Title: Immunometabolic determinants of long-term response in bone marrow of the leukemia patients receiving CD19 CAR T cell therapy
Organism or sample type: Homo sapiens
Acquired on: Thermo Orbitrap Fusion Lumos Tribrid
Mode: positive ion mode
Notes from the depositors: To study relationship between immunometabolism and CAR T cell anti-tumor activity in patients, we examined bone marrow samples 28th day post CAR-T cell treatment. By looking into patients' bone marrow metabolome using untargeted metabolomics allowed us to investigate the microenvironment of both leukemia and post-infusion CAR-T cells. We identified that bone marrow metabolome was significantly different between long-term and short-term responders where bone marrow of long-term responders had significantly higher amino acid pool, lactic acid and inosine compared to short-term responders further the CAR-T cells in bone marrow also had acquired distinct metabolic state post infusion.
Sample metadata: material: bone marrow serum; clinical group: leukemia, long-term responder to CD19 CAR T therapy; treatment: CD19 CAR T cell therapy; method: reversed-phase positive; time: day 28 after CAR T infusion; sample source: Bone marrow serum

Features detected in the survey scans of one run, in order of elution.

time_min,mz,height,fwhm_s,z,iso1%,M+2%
11.37,339.1416,1.1e6,9,-,-,-
11.37,498.4519,1.1e6,4,-,-,-
11.37,330.1912,1.1e6,25,-,-,-
11.37,392.2645,1.0e6,24,-,-,-
11.37,351.1415,9.2e5,10,-,-,-
11.37,123.1168,8.9e5,24,-,-,-
11.37,341.1951,8.7e5,21,-,-,-
11.37,386.2172,8.5e5,12,-,-,-
11.37,562.3583,8.3e5,10,-,-,-
11.37,575.2559,8.3e5,13,-,-,-
11.38,149.0961,2.2e6,27,-,-,-
11.38,478.3011,1.4e6,16,-,-,-
11.38,481.2413,1.2e6,10,-,-,-
11.38,325.1629,1.1e6,20,-,-,-
11.38,903.0220,9.4e5,4,-,-,-
11.38,435.3470,8.7e5,6,-,-,-
11.38,467.2255,8.6e5,6,-,-,-
11.38,875.6102,8.3e5,3,-,-,-
11.38,295.1526,8.1e5,19,-,-,-
11.38,325.2009,8.1e5,19,-,-,-
11.39,557.4567,2.3e6,8,-,-,-
11.39,611.5077,1.3e6,7,-,-,-
11.39,650.3978,1.2e6,7,-,-,-
11.39,351.1780,1.0e6,11,-,-,-
11.39,492.2808,8.7e5,16,-,-,-
11.39,741.9196,8.3e5,9,-,-,-
11.40,420.2595,2.8e6,18,-,-,-
11.40,638.5357,2.1e6,8,1,38,-
11.40,998.2882,1.4e6,9,-,-,-
11.40,856.1923,1.2e6,5,-,-,-
11.40,753.5225,1.1e6,4,-,-,-
11.40,344.2432,9.7e5,20,-,-,-
11.40,406.2803,9.1e5,14,-,-,-
11.41,121.1011,1.4e6,32,-,-,-
11.41,640.5503,1.1e6,7,-,-,-
11.41,876.6049,1.0e6,8,-,-,-
11.41,430.2438,9.9e5,30,-,-,-
11.41,425.2521,8.8e5,4,-,-,-
11.41,369.1520,8.1e5,7,-,-,-
11.42,535.3975,2.7e6,4,-,-,-
